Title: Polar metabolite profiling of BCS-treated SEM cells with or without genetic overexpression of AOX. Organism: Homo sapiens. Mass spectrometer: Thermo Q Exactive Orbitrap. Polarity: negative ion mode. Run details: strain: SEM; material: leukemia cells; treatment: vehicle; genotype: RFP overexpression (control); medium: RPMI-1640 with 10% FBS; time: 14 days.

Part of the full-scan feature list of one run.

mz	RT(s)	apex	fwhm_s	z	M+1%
605.970	151	3.1e5	12	-	-
213.186	151	9.2e4	62	-	-
130.017	151	8.9e4	21	-	-
171.012	153	1.2e5	15	-	-
113.061	153	8.4e4	18	-	-
606.973	153	8.3e4	9	-	-
183.995	153	7.9e4	8	-	-
182.987	154	6.3e5	14	-	-
149.000	154	3.2e5	23	-	-
128.035	154	2.7e5	106	-	-
187.061	154	1.3e5	27	-	-
398.970	154	9.2e4	11	-	-
113.024	154	7.6e4	24	-	-
230.986	154	6.8e4	12	-	-
382.984	155	2.9e5	14	-	-
248.973	156	7.0e5	82	-	-
179.000	156	4.2e5	14	-	-
178.984	156	4.1e5	21	-	-
178.928	156	1.9e5	26	-	-
383.976	156	1.7e5	12	-	-
249.022	156	1.4e5	5	-	-
257.981	156	1.0e5	4	-	-
194.005	156	7.3e4	6	-	-
241.119	156	6.7e4	4	-	-
162.993	157	1.4e5	57	-	-
290.990	157	1.0e5	14	-	-
151.000	157	9.1e4	11	-	-
742.541	157	8.2e4	14	-	-
123.045	157	7.3e4	14	-	-
178.999	159	3.2e5	21	-	-
148.999	159	2.6e5	14	-	-
92.021	159	1.7e5	38	-	-
93.019	159	1.1e5	29	-	-
210.023	159	1.1e5	11	-	-
150.997	159	9.6e4	21	-	-
115.003	159	9.2e4	63	-	-
145.014	159	8.2e4	24	-	-
92.025	159	7.1e4	17	-	-
115.040	160	3.1e5	111	-	-
148.987	160	1.9e5	6	-	-
151.005	160	1.5e5	68	-	-
170.991	160	1.1e5	26	-	-
93.001	160	1.1e5	29	-	-
200.002	160	1.0e5	14	-	-
133.994	162	2.3e5	21	-	-
165.997	162	2.3e5	75	-	-
74.991	162	2.2e5	103	-	-
222.971	162	1.3e5	53	-	-
262.940	162	1.1e5	12	-	-
178.976	162	7.1e4	11	-	-
121.998	162	7.0e4	9	-	-
413.942	163	1.9e5	18	-	-
166.054	163	4.6e5	109	-	-
83.014	163	2.8e5	12	-	-
178.926	163	1.2e5	12	-	-
389.986	163	1.0e5	17	-	-
410.959	163	9.4e4	14	-	-
84.009	163	8.7e4	24	-	-
219.968	163	7.3e4	38	-	-
261.937	165	1.2e6	15	-	-
171.005	165	7.1e5	15	-	-
178.984	165	4.6e5	18	-	-
310.002	165	2.8e5	11	1	18
173.002	165	2.7e5	12	-	-
76.970	165	2.3e5	77	-	-
192.067	165	2.0e5	33	-	-
112.988	165	1.2e5	66	-	-
118.041	165	9.0e4	38	-	-
266.013	165	8.3e4	9	-	-
109.040	165	8.0e4	27	-	-
173.018	165	7.3e4	11	-	-
126.011	166	9.8e5	17	-	-
128.009	166	3.3e5	14	-	-
469.956	166	2.2e5	41	-	-
384.963	166	1.4e5	11	-	-
126.905	166	1.0e5	14	-	-
500.920	166	1.0e5	41	-	-
159.066	166	9.0e4	17	-	-
103.040	166	7.9e4	14	-	-
254.067	166	7.6e4	11	-	-
121.003	166	7.1e4	17	-	-
129.030	168	1.0e5	45	-	-
127.015	168	8.4e4	18	-	-
72.009	168	8.1e4	9	-	-
100.985	168	7.1e4	9	-	-
133.994	169	2.9e5	52	-	-
171.066	169	2.0e5	89	-	-
364.061	169	1.9e5	31	-	-
429.022	169	1.1e5	14	1	27
137.024	169	8.7e4	23	-	-
163.076	169	7.0e4	9	-	-
179.992	171	4.1e5	84	-	-
166.985	171	2.9e5	69	-	-
157.051	171	1.1e5	36	-	-
169.098	171	1.1e5	63	-	-
447.003	171	1.1e5	44	-	-
179.976	171	7.4e4	20	-	-
200.173	171	6.9e4	32	-	-
434.070	172	9.5e4	41	-	-
223.985	172	1.6e6	62	-	-
180.996	172	3.0e5	69	-	-
549.950	172	1.9e5	18	-	-
714.927	172	1.7e5	35	-	-
102.002	172	1.3e5	9	-	-
123.009	172	1.0e5	14	-	-
470.949	172	1.0e5	41	-	-
96.977	172	9.3e4	24	-	-
163.985	172	7.5e4	30	-	-
178.984	174	4.7e5	23	-	-
449.969	174	2.7e5	52	-	-
179.055	174	2.5e5	51	-	-
144.030	174	1.3e5	15	-	-
132.012	174	1.1e5	8	-	-
151.001	174	1.1e5	30	-	-
166.015	174	7.3e4	11	-	-
200.002	174	6.7e4	9	-	-
442.932	175	3.0e5	30	-	-
149.991	175	1.7e5	60	-	-
159.103	175	9.9e4	14	-	-
161.989	177	1.7e6	79	-	-
468.953	177	1.2e6	42	-	-
179.989	177	4.2e5	66	-	-
100.040	177	3.1e5	11	-	-
190.054	177	2.6e5	26	-	-
484.926	177	1.7e5	26	-	-
122.033	177	1.1e5	30	-	-
225.981	177	1.0e5	33	-	-
440.954	177	1.0e5	42	-	-
244.946	177	9.6e4	17	-	-
141.092	177	9.3e4	18	-	-
89.027	177	8.5e4	24	-	-
534.994	177	8.4e4	29	-	-
137.940	177	7.3e4	17	-	-
123.056	177	7.3e4	17	-	-
150.002	179	1.5e6	85	-	-
165.992	179	5.0e5	78	-	-
87.009	179	2.6e5	20	-	-
354.052	179	1.9e5	14	-	-
96.970	179	1.7e5	92	-	-
116.035	179	1.3e5	15	-	-
745.560	179	9.2e4	6	-	-
99.045	179	7.4e4	12	-	-
353.049	180	9.1e5	15	-	-
122.007	180	6.2e5	48	-	-
368.965	180	2.1e5	15	-	-
133.087	180	1.0e5	12	-	-
182.988	180	7.6e4	6	-	-
135.002	182	1.5e5	69	-	-
123.902	182	1.5e5	23	-	-
148.946	182	1.3e5	32	-	-
180.999	182	9.3e4	11	-	-
533.991	183	3.0e5	29	-	-
165.019	183	3.0e5	106	-	-
199.982	183	1.7e5	33	-	-
154.087	183	8.6e4	20	-	-
105.936	183	7.4e4	11	-	-
311.914	183	7.1e4	15	-	-
96.999	183	7.1e4	9	-	-
492.876	184	2.1e5	33	-	-
121.029	185	1.7e6	26	-	-
448.966	185	1.3e6	53	-	-
490.881	185	9.4e5	39	-	-
397.947	185	7.7e5	22	-	-
407.001	185	3.5e5	22	1	27
256.046	185	2.6e5	18	-	-
178.051	185	1.1e5	21	-	-
742.954	185	1.1e5	21	-	-
161.036	185	8.8e4	12	-	-
114.936	185	8.4e4	14	-	-
179.000	186	3.8e5	14	-	-
415.007	186	1.9e5	21	-	-
224.986	186	1.6e5	47	-	-
121.041	186	1.2e5	12	-	-
173.082	186	9.0e4	18	-	-
346.980	186	9.0e4	12	-	-
522.853	186	9.0e4	18	-	-
371.017	186	8.8e4	18	1	12
399.943	186	8.8e4	23	-	-
262.974	186	8.5e4	9	-	-
182.009	186	7.9e4	41	-	-
145.123	186	7.7e4	14	-	-
129.019	188	1.1e6	17	-	-
178.984	188	4.4e5	12	-	-
150.997	188	1.1e5	8	-	-
163.113	188	9.2e4	45	-	-
199.097	188	7.9e4	8	-	-
143.035	188	7.4e4	15	-	-
114.019	188	7.4e4	8	-	-
480.891	189	1.5e5	21	-	-
224.977	189	9.0e5	59	-	-
521.991	189	1.9e5	18	-	-
83.014	191	2.0e5	32	-	-
491.883	191	1.9e5	24	-	-
201.113	191	8.4e4	17	-	-
129.030	192	1.0e5	11	-	-
299.044	192	9.6e4	31	-	-
378.988	193	1.2e6	22	-	-
88.004	194	2.0e5	90	-	-
95.980	194	1.4e5	14	-	-
204.976	194	1.2e5	13	-	-
422.996	194	1.2e5	4	-	-
93.019	194	1.2e5	11	-	-
150.998	194	1.1e5	9	-	-
200.174	194	1.0e5	12	-	-
144.111	194	9.9e4	54	-	-
212.002	194	9.5e4	9	-	-
96.977	194	9.3e4	12	-	-
149.044	194	8.5e4	6	-	-
287.997	195	2.5e5	16	-	-
151.999	195	1.3e5	12	-	-
171.013	195	1.2e5	10	-	-
106.995	195	1.1e5	10	-	-
127.076	195	1.0e5	35	-	-
141.092	195	9.9e4	10	-	-
257.030	195	7.4e4	9	-	-
170.009	197	1.6e6	15	-	-
167.994	197	1.1e6	15	-	-
178.984	197	4.3e5	14	-	-
413.959	197	3.4e5	15	-	-
398.002	197	3.4e5	31	-	-
178.986	197	3.0e5	6	-	-
379.991	197	2.8e5	12	-	-
204.981	197	2.6e5	15	-	-
149.042	197	1.4e5	63	-	-
672.910	197	1.2e5	19	-	-
130.017	197	1.0e5	10	-	-
337.980	197	7.4e4	10	-	-
584.908	198	1.2e5	12	-	-
290.979	198	7.7e5	20	1	19
122.007	198	5.5e5	10	-	-
322.980	198	5.0e5	15	-	-
186.114	198	3.6e5	32	-	-
149.000	198	2.5e5	6	-	-
238.072	198	2.1e5	18	-	-
186.004	198	1.8e5	15	-	-
212.973	198	1.6e5	16	-	-
398.996	198	1.3e5	19	-	-
348.979	198	1.2e5	25	-	-
117.019	200	7.3e5	36	-	-
207.995	200	1.8e5	22	-	-
908.839	200	1.6e5	13	-	-
145.051	200	1.4e5	29	-	-
166.040	200	1.3e5	12	-	-
131.071	200	1.0e5	9	-	-
159.066	200	9.8e4	23	-	-
93.001	200	9.5e4	20	-	-
426.843	201	7.6e4	6	-	-
89.024	201	1.0e6	25	-	-
552.934	201	3.3e5	13	1	16
71.014	201	1.8e5	24	-	-
161.046	201	1.1e5	12	-	-
199.982	201	8.9e4	6	-	-
135.030	203	7.1e5	78	-	-
161.009	203	3.6e5	18	-	-
131.035	203	1.7e5	12	-	-
154.015	203	1.4e5	21	-	-
95.980	203	1.4e5	10	-	-
367.971	204	8.0e5	31	-	-
122.002	204	4.8e5	79	-	-
209.002	204	3.5e5	60	-	-
448.920	204	3.4e5	22	-	-
392.986	204	2.8e5	32	-	-
426.706	204	2.3e5	7	-	-
178.928	204	1.9e5	16	-	-
185.112	204	1.4e5	22	-	-
169.014	204	1.2e5	12	-	-
153.975	204	7.0e4	9	-	-
461.907	206	7.5e5	29	-	-
149.994	206	3.3e5	72	-	-
76.970	206	3.0e5	24	-	-
85.029	206	2.6e5	39	-	-
98.025	206	1.5e5	71	-	-
261.149	206	1.1e5	4	-	-
277.181	206	1.0e5	4	-	-
379.007	207	3.0e5	22	-	-
458.976	207	1.1e5	21	-	-
75.009	207	1.1e6	72	-	-
123.009	207	9.1e5	15	-	-
216.933	207	4.7e5	35	-	-
120.009	207	4.1e5	85	-	-
402.967	207	1.7e5	3	-	-
137.997	207	9.8e4	7	-	-
152.971	209	1.3e6	49	-	-
151.963	209	8.6e5	50	-	-
168.966	209	5.1e5	38	-	-
220.018	209	4.2e5	9	-	-
184.952	209	3.8e5	12	-	-
152.982	209	3.3e5	12	-	-
877.870	209	2.2e5	10	-	-
878.866	209	2.1e5	9	-	-
431.933	209	2.0e5	19	-	-
367.980	209	1.9e5	7	-	-
404.929	209	1.6e5	21	-	-
245.963	209	6.9e4	6	-	-
426.843	210	1.5e5	6	-	-
136.994	210	1.3e6	93	-	-
876.868	210	4.9e5	16	-	-
87.045	210	4.2e5	138	-	-
184.969	210	3.3e5	7	-	-
886.858	210	2.8e5	16	-	-
148.023	210	2.5e5	71	-	-
276.980	210	2.0e5	9	-	-
184.894	210	1.7e5	13	-	-
341.957	210	8.6e4	9	-	-
427.917	211	3.9e5	7	-	-
854.887	211	1.3e6	18	1	40
366.978	211	1.2e6	31	-	-
260.923	211	4.7e5	36	-	-
147.030	211	3.1e5	108	-	-
426.702	211	3.1e5	3	-	-
275.987	211	2.7e5	27	-	-
186.965	211	2.5e5	18	-	-
109.987	211	1.8e5	10	-	-
402.967	211	1.7e5	4	-	-
152.938	211	1.5e5	13	-	-
291.949	213	2.2e5	15	-	-
230.962	213	1.8e5	13	-	-
155.988	213	1.8e5	15	-	-
136.040	213	1.2e5	9	-	-
268.046	214	1.1e6	33	-	-
520.962	214	2.7e5	12	-	-
231.954	214	1.5e5	13	-	-
165.041	214	7.9e5	23	-	-
844.897	214	4.7e5	18	-	-
106.995	214	3.9e5	6	-	-
191.020	214	3.8e5	27	-	-
141.955	214	3.2e5	24	-	-
139.023	214	2.0e5	69	-	-
368.974	214	1.6e5	19	-	-
115.076	216	7.4e5	47	-	-
212.965	216	5.2e5	15	-	-
94.996	216	5.1e5	9	-	-
167.958	216	2.2e5	9	-	-
335.946	216	1.6e5	15	-	-
427.015	217	2.7e5	21	-	-
101.024	217	9.3e5	15	-	-
167.988	217	6.6e5	32	-	-
153.988	217	5.8e5	19	-	-
151.993	217	3.6e5	12	-	-
153.986	217	3.2e5	10	-	-
157.962	217	2.2e5	10	-	-
275.013	217	1.4e5	5	-	-
143.966	217	1.4e5	6	-	-
430.929	218	1.2e6	31	-	-
426.997	218	8.6e5	32	-	-
426.985	218	7.4e5	20	-	-
295.963	218	1.8e5	15	-	-
111.009	219	1.2e6	13	-	-
426.906	219	1.2e6	18	-	-
150.986	219	8.1e5	34	-	-
184.952	219	5.3e5	10	-	-
113.960	219	2.6e5	13	-	-
172.954	219	1.8e5	10	-	-
293.967	220	1.1e6	41	-	-
426.877	220	8.4e5	29	-	-
426.859	220	3.1e5	9	-	-
291.956	220	1.7e6	57	-	-
128.964	220	9.9e5	48	-	-
139.985	220	4.2e5	4	-	-
187.960	220	4.1e5	22	-	-
168.012	220	3.6e5	7	-	-
87.009	220	3.5e5	7	-	-
293.952	220	2.6e5	15	-	-
105.019	220	2.6e5	108	-	-
594.977	220	1.7e5	6	-	-
122.007	222	6.5e5	25	-	-
152.983	222	6.0e5	16	-	-
127.971	222	5.7e5	26	-	-
92.014	222	4.1e5	19	-	-
190.970	222	4.0e5	13	-	-
462.901	222	2.7e5	37	-	-
261.958	223	8.6e5	26	-	-
200.956	223	5.6e5	26	-	-
138.002	223	5.3e5	15	-	-
82.996	223	3.3e5	24	-	-
366.975	224	5.8e5	10	-	-
394.759	225	1.3e6	9	-	-
106.995	225	7.2e5	12	-	-
229.954	225	7.0e5	25	-	-
416.947	225	5.7e5	13	-	-
214.987	225	4.3e5	7	-	-
396.010	226	4.0e5	7	-	-
294.960	226	1.3e6	44	-	-
99.009	226	1.2e6	13	-	-
232.985	226	6.6e5	7	-	-
164.017	226	5.5e5	15	-	-
80.965	226	4.0e5	7	-	-
257.873	228	1.2e6	9	-	-
153.007	228	9.4e5	24	-	-
153.988	228	7.0e5	9	-	-
594.977	228	3.0e5	7	-	-
233.976	229	4.9e5	6	-	-
302.966	229	4.0e5	10	-	-
290.957	229	3.3e5	4	-	-
394.746	230	9.4e5	6	-	-
257.866	231	1.1e6	7	-	-
201.021	231	1.1e6	13	-	-
156.966	231	9.9e5	6	-	-
230.946	231	9.7e5	53	-	-
136.004	231	8.9e5	37	-	-
